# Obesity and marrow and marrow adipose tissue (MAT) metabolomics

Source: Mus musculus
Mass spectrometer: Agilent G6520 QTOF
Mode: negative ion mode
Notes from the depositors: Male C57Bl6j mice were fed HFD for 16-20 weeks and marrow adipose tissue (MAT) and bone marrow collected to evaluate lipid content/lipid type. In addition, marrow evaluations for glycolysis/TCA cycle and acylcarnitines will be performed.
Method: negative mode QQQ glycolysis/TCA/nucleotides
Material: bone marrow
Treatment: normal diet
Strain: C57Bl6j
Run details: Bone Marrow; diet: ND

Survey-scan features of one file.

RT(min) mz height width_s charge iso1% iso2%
2.36 834.526 8.4e3 7 - - -
2.36 688.506 7.4e3 5 - - -
2.36 672.499 7.1e3 5 - - -
2.36 758.534 7.0e3 5 1 74 -
2.36 713.514 6.9e3 4 - - -
2.36 696.503 5.6e3 4 1 67 -
2.38 865.509 1.1e6 5 1 58 -
2.38 819.524 8.0e5 5 1 49 -
2.38 867.521 5.8e5 5 1 44 -
2.38 817.509 5.5e5 5 1 50 -
2.38 821.537 3.6e5 5 1 42 -
2.38 841.509 3.1e5 5 1 51 -
2.38 795.524 2.3e5 5 1 48 -
2.38 843.523 2.1e5 5 1 45 -
2.38 773.538 2.1e5 6 - - -
2.38 793.512 1.9e5 4 1 52 -
2.38 845.539 1.2e5 5 1 47 -
2.38 839.495 5.7e4 5 - - -
2.38 815.497 3.5e4 4 - - -
2.38 840.516 3.2e4 3 - - -
2.38 585.436 1.3e4 5 1 43 15
2.38 835.530 9.4e3 7 - - -
2.38 809.553 7.9e3 5 - - -
2.38 785.528 6.9e3 7 - - -
2.38 881.507 6.3e3 4 1 50 -
2.39 771.523 2.5e5 5 1 77 -
2.39 769.511 1.0e5 4 1 58 -
2.41 616.470 1.0e4 7 1 38 -
2.41 588.464 9.6e3 6 1 44 -
2.41 134.049 6.5e3 9 1 16 -
2.43 241.085 2.0e4 9 - - -
2.43 489.282 1.2e4 7 1 36 -
2.43 574.454 1.2e4 7 1 42 16
2.43 618.481 1.1e4 7 1 43 13
2.44 459.297 2.8e4 7 1 33 12
2.44 541.345 1.7e4 7 1 35 12
2.46 409.266 9.4e4 6 1 23 8
2.46 453.292 5.3e4 6 1 27 9
2.46 497.319 2.9e4 7 1 30 11
2.46 604.464 1.1e4 8 1 42 14
